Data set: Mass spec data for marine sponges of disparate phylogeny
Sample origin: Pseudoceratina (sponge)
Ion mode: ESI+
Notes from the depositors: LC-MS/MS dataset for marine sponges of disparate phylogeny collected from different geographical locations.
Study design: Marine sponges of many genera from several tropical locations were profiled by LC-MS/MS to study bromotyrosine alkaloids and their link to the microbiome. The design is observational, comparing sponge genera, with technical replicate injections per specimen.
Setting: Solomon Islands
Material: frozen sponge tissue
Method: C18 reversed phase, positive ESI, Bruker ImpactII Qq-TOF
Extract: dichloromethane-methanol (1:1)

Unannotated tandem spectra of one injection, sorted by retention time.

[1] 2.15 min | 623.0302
393.972	253,
455.986	258,
475.991	286,
477.990	334,
540.007	811,
623.031	999

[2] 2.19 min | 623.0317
393.971	248,
475.993	296,
477.988	460,
540.006	949,
558.016	317,
623.032	999

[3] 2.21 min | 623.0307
393.971	239,
455.987	219,
475.994	314,
477.989	403,
540.006	777,
558.018	228,
623.033	999

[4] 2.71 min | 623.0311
393.971	206,
413.976	238,
455.987	227,
475.996	216,
477.988	371,
540.006	744,
558.018	286,
623.032	999

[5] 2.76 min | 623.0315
393.970	431,
455.989	255,
475.993	359,
477.991	369,
540.007	896,
558.016	445,
623.031	999

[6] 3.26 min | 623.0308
331.954	282,
393.972	398,
455.988	288,
475.994	316,
477.990	470,
540.007	920,
558.015	313,
623.031	999

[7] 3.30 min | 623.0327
393.969	286,
455.986	269,
477.988	431,
540.007	936,
558.015	297,
623.032	999

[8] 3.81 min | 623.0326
393.969	363,
455.987	287,
475.992	306,
477.990	402,
540.008	849,
558.015	296,
623.031	999

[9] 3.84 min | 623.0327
475.994	235,
477.991	250,
540.006	650,
558.016	254,
623.032	999

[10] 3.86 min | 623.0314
393.970	397,
475.994	239,
477.990	425,
540.006	808,
558.017	375,
623.032	999

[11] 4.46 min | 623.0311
393.972	260,
477.990	327,
540.006	860,
558.015	304,
623.032	999

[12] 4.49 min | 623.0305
393.970	363,
477.990	395,
540.006	709,
623.033	999

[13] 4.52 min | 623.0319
393.971	342,
413.977	291,
475.995	280,
477.990	462,
540.005	707,
623.032	999

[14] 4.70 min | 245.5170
96.056	177,
118.065	41,
124.087	999,
125.089	78,
141.113	395,
146.059	70,
147.067	54,
161.084	42,
167.093	38,
225.987	167,
227.984	128

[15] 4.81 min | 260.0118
68.050	17,
83.060	34,
93.045	20,
95.060	19,
96.055	43,
97.063	40,
98.071	92,
109.063	88,
110.071	999,
111.074	59,
127.098	42,
153.077	47,
163.080	13,
260.012	300

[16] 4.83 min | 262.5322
69.044	16,
83.060	25,
93.045	22,
96.056	41,
97.063	34,
98.071	90,
109.063	76,
110.071	999,
111.074	92,
127.097	46,
153.077	46,
240.031	18,
260.012	172,
261.011	284

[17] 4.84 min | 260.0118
68.049	19,
69.045	17,
83.060	28,
93.045	25,
96.055	45,
97.063	44,
98.071	90,
109.063	77,
110.071	999,
111.074	60,
127.097	45,
153.077	46,
163.080	14,
260.012	299

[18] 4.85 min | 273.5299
82.053	188,
94.053	130,
95.060	999,
112.087	401,
138.066	250

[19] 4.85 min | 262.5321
83.060	21,
93.044	19,
96.056	33,
97.063	42,
98.071	84,
109.063	76,
110.071	999,
111.074	91,
127.097	48,
153.077	50,
239.032	20,
240.031	34,
260.012	158,
261.011	288

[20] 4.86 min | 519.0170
110.071	999,
111.073	54,
517.019	205,
519.017	394

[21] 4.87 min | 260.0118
68.050	21,
69.045	17,
83.060	27,
93.045	20,
96.055	44,
97.063	41,
98.071	98,
109.063	81,
110.071	999,
111.074	51,
127.097	47,
153.077	42,
163.080	13,
260.012	278

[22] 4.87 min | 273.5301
82.053	262,
94.052	120,
95.060	999,
112.087	315,
138.066	218,
163.072	156

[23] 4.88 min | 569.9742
154.073	54,
162.091	155,
191.117	45,
272.977	89,
316.166	144,
317.168	45,
569.974	999

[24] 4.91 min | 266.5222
95.060	98,
96.056	88,
97.063	103,
98.070	100,
109.063	285,
110.071	999,
111.074	62,
127.098	72,
153.077	55

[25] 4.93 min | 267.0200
96.056	140,
97.063	79,
98.071	101,
109.063	232,
110.071	999,
111.073	55,
124.087	80,
127.097	55,
267.019	632

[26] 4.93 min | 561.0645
86.096	166,
109.064	72,
110.071	97,
124.086	120,
388.986	161,
389.989	22,
390.984	306,
391.987	59,
392.981	136,
404.981	24,
406.979	49,
408.976	26,
559.066	488,
561.064	999

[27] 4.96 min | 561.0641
86.097	185,
109.063	79,
110.071	84,
124.087	127,
388.986	154,
389.988	24,
390.983	302,
391.987	44,
392.982	137,
404.981	27,
406.979	44,
408.977	23,
559.066	486,
561.064	999

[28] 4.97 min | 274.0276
86.096	78,
96.056	120,
97.063	109,
98.071	125,
109.063	235,
110.071	999,
111.075	46,
127.098	63,
274.028	724

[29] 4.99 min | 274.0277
83.060	27,
86.096	39,
93.044	22,
96.056	143,
97.063	118,
98.071	103,
109.063	220,
110.071	999,
111.075	49,
127.098	68,
153.077	32,
274.027	802

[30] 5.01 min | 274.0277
69.044	19,
83.060	24,
86.097	39,
93.045	18,
96.056	124,
97.063	131,
98.071	105,
109.063	230,
110.071	999,
111.075	57,
127.098	69,
153.077	29,
274.028	659

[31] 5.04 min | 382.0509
83.061	13,
93.045	12,
98.071	29,
110.071	999,
111.074	43,
127.097	17,
153.077	18,
382.051	347

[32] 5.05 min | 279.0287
68.049	14,
69.045	13,
83.060	16,
86.096	13,
93.045	14,
96.056	101,
97.063	96,
98.071	99,
109.063	180,
110.071	999,
111.074	48,
127.098	53,
153.077	30

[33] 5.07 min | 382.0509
69.045	12,
83.060	15,
93.045	13,
98.071	36,
110.071	999,
111.074	57,
127.098	18,
153.077	16,
382.051	403

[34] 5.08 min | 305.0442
98.072	40,
109.063	166,
110.071	262,
121.063	127,
122.071	267,
126.066	120,
165.086	73,
195.099	112,
280.028	53,
281.027	48,
287.036	999,
288.034	599,
289.033	164,
290.032	79

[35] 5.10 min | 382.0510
83.060	17,
93.045	15,
98.071	39,
110.071	999,
111.074	55,
127.098	16,
153.077	18,
382.051	411

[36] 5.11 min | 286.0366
95.061	101,
96.056	292,
97.063	238,
110.071	999,
111.074	58,
122.071	213,
124.050	559,
124.087	603,
141.113	245,
167.092	239,
286.038	89

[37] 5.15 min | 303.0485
80.049	92,
81.057	55,
95.061	29,
109.063	31,
110.071	112,
121.063	25,
122.071	999,
123.074	67,
124.050	395,
137.082	25,
165.077	38,
286.036	275,
287.035	577,
288.034	263

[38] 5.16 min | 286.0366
95.060	56,
96.055	63,
97.063	93,
110.071	236,
122.071	96,
124.050	999,
124.087	131,
141.113	55

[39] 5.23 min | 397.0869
82.065	20,
96.055	85,
97.062	14,
110.072	36,
121.065	35,
122.071	36,
124.087	999,
125.089	55,
141.113	164,
150.067	20,
151.098	120,
167.092	30,
397.087	633

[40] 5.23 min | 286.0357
97.063	93,
98.071	999,
109.063	94,
110.071	522,
127.098	690,
135.067	316,
136.074	254,
137.082	105,
146.085	116,
153.077	75,
270.015	71,
271.014	140,
272.013	79,
284.026	113

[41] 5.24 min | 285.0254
97.064	96,
98.071	999,
109.064	118,
110.071	545,
127.098	632,
135.066	328,
136.074	293,
137.081	119,
146.084	80,
151.062	62,
153.077	60,
270.015	54,
271.014	112,
285.025	181

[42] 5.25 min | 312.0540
96.056	91,
98.060	170,
112.050	86,
125.058	69,
126.066	114,
140.082	999,
141.084	78,
151.062	66,
279.029	363,
280.028	719,
281.027	349,
295.042	401,
296.041	836,
297.040	394

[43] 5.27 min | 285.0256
97.063	76,
98.071	999,
109.063	109,
110.071	530,
127.098	569,
135.066	327,
136.074	289,
137.081	115,
146.085	77,
153.077	62,
270.014	53,
271.013	117,
272.012	64,
285.025	182

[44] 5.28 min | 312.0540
96.056	69,
98.060	158,
110.071	72,
112.051	76,
126.066	118,
140.082	999,
141.085	76,
151.060	85,
279.028	369,
280.027	639,
281.027	277,
295.041	386,
296.041	739,
297.040	396

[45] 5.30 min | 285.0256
97.063	99,
98.071	999,
109.063	118,
110.071	506,
127.098	616,
135.066	301,
136.074	262,
137.082	121,
146.084	91,
151.061	59,
153.077	61,
271.014	119,
272.012	59,
285.026	207

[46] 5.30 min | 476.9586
68.050	23,
95.060	999,
96.063	51,
112.087	337,
138.066	517,
139.069	35,
165.077	131,
292.880	92,
294.879	182,
296.876	81,
456.950	24,
458.949	53,
474.961	238,
476.959	581

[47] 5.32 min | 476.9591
68.050	46,
82.052	39,
95.060	999,
96.063	82,
112.087	450,
138.066	661,
139.068	44,
165.077	154,
292.880	123,
294.878	252,
296.876	108,
458.948	68,
474.960	306,
476.959	725

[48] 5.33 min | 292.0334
96.055	118,
109.063	46,
110.071	103,
124.087	999,
125.090	61,
135.066	159,
136.073	128,
141.113	418,
167.092	70,
235.983	45,
277.023	64,
278.021	136,
279.021	73,
292.033	177

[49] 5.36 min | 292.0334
96.056	90,
97.063	54,
109.063	68,
110.071	108,
124.086	999,
125.090	53,
135.066	134,
136.074	116,
141.113	406,
167.093	70,
277.022	52,
278.022	121,
279.019	58,
292.034	178

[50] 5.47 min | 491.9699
69.045	15,
83.060	20,
93.045	18,
97.063	23,
98.071	68,
109.063	52,
110.071	999,
111.074	60,
127.098	46,
153.077	98,
294.879	17,
473.960	12,
489.972	173,
491.970	400

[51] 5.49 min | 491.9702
69.045	34,
83.061	38,
93.045	34,
96.056	25,
97.063	47,
98.071	126,
109.063	99,
110.071	999,
111.074	118,
127.098	81,
153.077	189,
294.879	36,
489.972	358,
491.971	610

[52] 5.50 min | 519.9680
84.055	136,
95.061	86,
110.034	58,
110.071	281,
122.071	243,
137.083	207,
138.066	999,
139.069	101,
153.077	70,
155.093	70,
181.072	456,
503.972	98,
517.969	73,
519.966	195

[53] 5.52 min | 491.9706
69.045	41,
83.060	47,
93.045	42,
96.056	30,
97.063	57,
98.071	148,
109.063	118,
110.071	999,
111.074	137,
127.098	101,
153.077	225,
294.879	41,
489.972	439,
491.970	549

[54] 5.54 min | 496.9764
83.060	15,
93.045	14,
96.056	12,
97.063	20,
98.071	56,
109.063	44,
110.071	999,
111.074	96,
127.097	42,
153.077	88,
296.877	27,
475.957	20,
493.968	631,
494.971	182

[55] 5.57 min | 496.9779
69.045	11,
83.060	16,
93.045	15,
97.063	20,
98.071	54,
109.063	43,
110.071	999,
111.074	94,
127.097	39,
153.077	89,
296.876	26,
475.957	20,
493.967	617,
494.970	181

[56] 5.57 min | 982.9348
98.071	34,
109.064	30,
110.071	692,
111.074	45,
127.098	98,
153.077	116,
489.972	416,
490.973	95,
491.969	999,
492.972	184,
493.968	404,
494.971	55

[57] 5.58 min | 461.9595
69.045	10,
83.060	17,
93.045	13,
98.071	46,
110.071	999,
111.074	63,
127.097	24,
153.077	18,
459.960	174,
461.959	414

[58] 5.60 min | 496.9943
97.063	16,
98.070	49,
109.063	43,
110.071	999,
111.074	97,
127.098	41,
153.077	97,
157.108	43,
200.114	23,
294.879	31,
296.877	48,
475.957	17,
493.968	785,
494.970	230

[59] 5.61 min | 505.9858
96.056	317,
97.063	184,
110.071	351,
122.071	117,
124.087	999,
125.090	82,
141.113	201,
167.092	559,
194.104	69,
210.098	75,
292.881	57,
294.879	118,
503.987	489,
505.985	952

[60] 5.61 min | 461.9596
83.060	12,
93.045	12,
98.071	35,
110.071	999,
111.074	54,
127.097	19,
153.077	15,
459.960	193,
461.959	460

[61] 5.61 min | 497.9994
72.080	51,
87.079	46,
98.060	159,
100.087	41,
110.071	264,
111.074	118,
114.102	42,
157.108	197,
200.114	89,
294.878	143,
296.877	85,
494.971	231,
496.001	999,
497.998	522

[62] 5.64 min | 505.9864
96.055	611,
97.063	349,
110.071	670,
122.071	234,
124.087	991,
125.090	156,
141.113	391,
167.092	999,
194.103	131,
210.098	137,
292.881	107,
294.879	214,
503.987	851,
505.987	890

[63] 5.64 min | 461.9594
83.060	15,
93.045	12,
97.063	12,
98.071	38,
110.071	999,
111.074	50,
127.098	21,
153.077	19,
459.961	187,
461.959	442

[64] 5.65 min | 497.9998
72.081	52,
98.060	165,
110.071	88,
114.102	43,
124.086	36,
131.129	37,
157.108	209,
200.114	87,
294.879	143,
296.876	77,
494.971	75,
495.004	51,
496.001	999,
497.999	527

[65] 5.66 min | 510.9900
96.055	213,
97.063	113,
110.071	225,
122.071	71,
124.087	741,
125.089	93,
141.113	129,
167.092	362,
168.095	51,
194.103	42,
210.098	40,
296.876	129,
507.984	999,
508.986	384

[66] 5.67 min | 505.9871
96.056	667,
97.063	388,
110.071	707,
122.071	258,
124.087	912,
125.090	168,
141.113	426,
167.092	999,
194.103	144,
210.098	149,
292.881	114,
294.879	233,
503.987	774,
505.987	791

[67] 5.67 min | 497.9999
87.079	50,
98.060	171,
110.071	121,
111.074	52,
114.102	50,
124.087	97,
157.108	198,
200.114	76,
294.878	161,
296.877	91,
494.973	77,
495.004	68,
496.001	999,
497.999	551

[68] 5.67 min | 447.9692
83.061	41,
95.060	999,
96.063	58,
112.087	433,
122.071	188,
138.066	40,
139.097	313,
200.973	37,
445.970	416,
447.969	988

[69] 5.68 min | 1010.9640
110.071	50,
122.071	52,
124.087	132,
141.113	147,
167.092	204,
168.096	13,
194.103	36,
294.879	20,
503.987	476,
504.991	85,
505.985	999,
506.988	187,
507.984	403,
508.987	59

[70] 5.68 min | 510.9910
96.056	243,
97.063	128,
110.071	247,
122.071	80,
124.087	802,
125.089	98,
141.113	140,
167.092	396,
168.095	56,
194.103	48,
210.098	43,
296.877	143,
507.984	999,
508.986	414

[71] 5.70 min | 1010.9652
110.071	40,
122.071	61,
124.087	131,
141.113	182,
167.093	209,
168.096	17,
194.104	40,
294.879	22,
503.988	484,
504.991	93,
505.986	999,
506.989	183,
507.984	413,
508.987	64

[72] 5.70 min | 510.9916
96.056	233,
97.063	123,
110.071	243,
122.071	83,
124.087	805,
125.090	99,
141.113	143,
167.092	385,
168.095	55,
194.104	45,
210.098	44,
296.877	138,
507.984	999,
508.987	405

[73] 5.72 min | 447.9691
83.060	46,
95.060	999,
96.064	59,
112.087	410,
113.090	24,
122.071	156,
138.066	28,
139.098	184,
200.974	23,
445.971	298,
447.969	687

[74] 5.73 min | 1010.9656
110.071	44,
122.071	59,
124.087	146,
141.113	156,
167.093	225,
168.096	18,
194.103	30,
294.879	22,
503.987	478,
504.991	93,
505.986	999,
506.988	188,
507.983	440,
508.987	60

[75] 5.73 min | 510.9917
96.055	224,
97.063	114,
110.071	227,
122.071	76,
124.087	779,
125.090	95,
141.113	135,
167.092	365,
168.095	49,
194.103	44,
210.098	39,
296.876	133,
507.984	999,
508.986	395

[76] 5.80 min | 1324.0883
1308.344	42,
1324.085	999

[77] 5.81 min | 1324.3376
1308.340	47,
1308.838	42,
1324.335	999

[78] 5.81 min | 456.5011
110.071	37,
130.077	81,
139.098	999,
140.101	73,
153.114	36,
165.113	95,
208.996	65,
210.993	78,
254.053	120,
256.052	110,
363.974	47,
364.978	59,
454.503	77,
456.500	564

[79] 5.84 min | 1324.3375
1307.834	36,
1308.087	36,
1324.333	999

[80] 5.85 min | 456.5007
110.071	40,
130.078	67,
139.098	999,
140.101	88,
165.113	75,
208.996	75,
210.994	69,
254.053	124,
256.051	123,
363.974	36,
364.979	45,
440.958	38,
454.503	79,
456.501	541

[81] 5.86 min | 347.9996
110.071	46,
163.072	999,
164.075	55,
177.088	175,
207.098	47,
209.114	65,
239.125	654,
240.128	59,
294.880	38,
315.177	168,
316.180	31

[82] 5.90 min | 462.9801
83.060	12,
93.045	15,
98.071	38,
110.071	999,
111.074	50,
127.098	19,
137.082	15,
442.954	10,
460.981	200,
462.980	467

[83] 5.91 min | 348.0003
110.072	57,
163.072	999,
164.075	82,
177.088	191,
207.099	62,
209.115	79,
239.125	688,
240.127	78,
283.151	40,
294.879	47,
315.178	176

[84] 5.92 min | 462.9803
93.045	10,
98.071	44,
110.071	999,
111.074	54,
127.098	19,
137.082	14,
460.982	202,
462.980	459

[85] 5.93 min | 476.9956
82.065	14,
96.056	109,
110.071	34,
122.071	13,
124.087	999,
125.090	64,
141.113	189,
142.115	12,
151.098	141,
167.092	12,
198.975	12,
200.972	13,
474.997	282,
476.995	641

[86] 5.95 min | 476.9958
82.065	15,
96.056	102,
110.071	34,
122.071	13,
124.087	999,
125.090	66,
141.113	186,
142.116	13,
151.098	134,
198.976	13,
200.973	12,
474.998	320,
476.996	725

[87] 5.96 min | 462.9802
83.061	14,
98.071	48,
110.071	999,
111.074	55,
124.087	12,
127.098	18,
137.082	14,
460.982	192,
462.980	454

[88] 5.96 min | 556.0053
125.082	256,
126.066	127,
136.087	190,
137.090	119,
138.066	319,
140.082	999,
151.061	171,
181.072	141,
489.954	244,
491.953	125,
520.985	232,
521.979	817,
522.981	158,
523.979	386

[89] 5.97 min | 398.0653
98.071	50,
110.071	999,
111.074	69,
153.076	31,
294.880	32,
396.067	295,
398.065	372

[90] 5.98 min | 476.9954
82.065	24,
96.056	130,
110.071	45,
122.071	19,
124.087	999,
125.090	75,
141.113	217,
142.116	13,
151.098	156,
152.101	12,
198.975	16,
200.973	14,
474.997	277,
476.995	642

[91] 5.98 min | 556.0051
96.056	96,
125.082	270,
126.066	131,
136.087	220,
137.090	112,
138.066	202,
140.082	999,
151.061	175,
489.955	244,
491.953	121,
520.986	260,
521.980	785,
522.982	162,
523.979	365
